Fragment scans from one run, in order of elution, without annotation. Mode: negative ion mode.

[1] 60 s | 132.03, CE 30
m/z (Th),Relative
115.0037,100
71.0132,41
72.9925,8
89.0240,7

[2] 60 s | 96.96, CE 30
m/z (Th),Relative
78.9584,100
96.9598,50

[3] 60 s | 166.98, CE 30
m/z (Th),Relative
78.9585,100

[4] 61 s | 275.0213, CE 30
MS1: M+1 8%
m/z (Th),Relative
159.0102,100
275.0221,88
115.0037,36
158.0144,13
96.9694,5
71.0133,4

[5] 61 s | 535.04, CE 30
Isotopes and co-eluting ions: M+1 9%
m/z (Th),Relative
323.0286,100
78.9585,51
96.9694,34
133.0140,22
211.0015,21
384.9830,13
158.9257,12
272.9573,12
290.9670,10
280.0217,8
324.0332,6
191.0558,6
111.0205,5
150.9800,4
193.0357,4
192.9911,4
193.0728,4
305.0167,4

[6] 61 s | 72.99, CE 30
m/z (Th),Relative
72.9925,100

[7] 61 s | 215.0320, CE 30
m/z (Th),Relative
146.0462,100
168.0278,38
78.9587,18
128.0355,11
161.9869,11

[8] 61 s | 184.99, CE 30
m/z (Th),Relative
96.9694,100
78.9585,58

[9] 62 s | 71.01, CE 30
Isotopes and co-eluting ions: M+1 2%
m/z (Th),Relative
71.0133,100
67.3437,2
69.3253,2

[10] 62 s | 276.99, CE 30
m/z (Th),Relative
96.9692,100
276.9881,83
78.9585,36
159.0105,20
160.0140,18
161.0145,9
115.0034,8
179.0106,6
116.0070,5

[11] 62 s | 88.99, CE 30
m/z (Th),Relative
60.9924,100
59.0131,89
88.9877,79
71.0132,24
72.9923,7
58.0053,3

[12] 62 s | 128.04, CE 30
m/z (Th),Relative
85.0289,100
57.0336,34
71.0130,17

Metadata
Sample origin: Zea mays
MS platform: Thermo Q Exactive Orbitrap
Method: negative mode
Time: 16 days after pollination
Material: Maize kernel
Treatment: control temperature (normal day / normal night)
Sample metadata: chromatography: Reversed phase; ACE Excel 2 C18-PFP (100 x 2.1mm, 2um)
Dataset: 2014 Biotron Experiment Metabolites
